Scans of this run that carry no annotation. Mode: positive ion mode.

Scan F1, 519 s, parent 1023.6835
133.0909 / 2, 283.2740 / 13, 284.2773 / 7, 285.2804 / 1, 309.2905 / 1, 1019.7306 / 2, 1020.7311 / 2, 1021.6646 / 1, 1021.7337 / 1, 1023.6819 / 100

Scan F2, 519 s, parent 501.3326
89.0665 / 2, 99.0501 / 2, 133.0938 / 2, 283.2791 / 74, 284.2827 / 16, 285.2805 / 2, 498.3235 / 6, 498.8218 / 5, 499.3227 / 2, 501.3311 / 100

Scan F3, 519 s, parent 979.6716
133.0947 / 1, 283.2788 / 10, 284.2820 / 7, 285.2852 / 1, 958.6880 / 1, 975.7202 / 2, 976.7189 / 1, 979.6721 / 100

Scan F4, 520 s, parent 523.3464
133.0936 / 4, 177.1225 / 4, 184.0838 / 15, 283.2789 / 100, 284.2819 / 21, 285.2833 / 4, 309.2974 / 29, 310.2988 / 5, 520.8437 / 4, 523.3449 / 68

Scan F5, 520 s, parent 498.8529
99.0519 / 3, 199.1815 / 5, 233.0859 / 3, 277.1083 / 4, 283.2794 / 100, 284.2824 / 20, 309.2965 / 3, 391.2149 / 4, 495.5970 / 16, 496.5997 / 5

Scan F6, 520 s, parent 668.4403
89.0649 / 6, 133.0913 / 5, 171.1497 / 11, 227.2148 / 15, 283.2798 / 4, 309.2961 / 63, 310.3004 / 14, 311.3098 / 13, 393.2350 / 4, 668.4403 / 100

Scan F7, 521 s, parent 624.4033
309.2912 / 29, 310.2950 / 7, 456.0061 / 2, 476.0132 / 3, 478.0081 / 4, 540.0269 / 11, 558.0385 / 4, 622.0539 / 100, 624.4027 / 79

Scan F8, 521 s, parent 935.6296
133.0920 / 1, 177.1187 / 1, 283.2745 / 9, 284.2784 / 6, 285.2820 / 1, 309.2916 / 1, 931.6747 / 1, 932.6840 / 1, 935.6296 / 100

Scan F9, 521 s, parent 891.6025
133.0916 / 1, 283.2746 / 6, 284.2784 / 5, 285.2816 / 1, 627.5623 / 1, 628.5662 / 1, 629.5728 / 1, 888.6494 / 1, 891.6019 / 100

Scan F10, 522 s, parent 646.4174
89.0643 / 4, 133.0900 / 7, 166.0959 / 3, 171.1452 / 6, 227.2103 / 10, 309.2919 / 100, 310.2940 / 23, 311.3033 / 15, 393.2285 / 6, 646.4167 / 95

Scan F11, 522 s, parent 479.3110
89.0650 / 7, 133.0896 / 5, 171.1446 / 3, 283.2751 / 100, 284.2775 / 18, 285.2840 / 4, 309.2932 / 4, 385.7995 / 3, 477.3033 / 3, 479.3113 / 18

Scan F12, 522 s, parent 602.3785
89.0629 / 1, 133.0890 / 2, 265.2594 / 1, 309.2860 / 35, 310.2890 / 8, 311.2956 / 1, 479.2583 / 1, 599.3702 / 2, 599.8711 / 1, 602.3776 / 100

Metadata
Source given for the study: food metagenome
MS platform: maXis
This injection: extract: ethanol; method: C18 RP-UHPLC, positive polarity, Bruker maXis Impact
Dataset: GFOP - Food - Plate5 meat
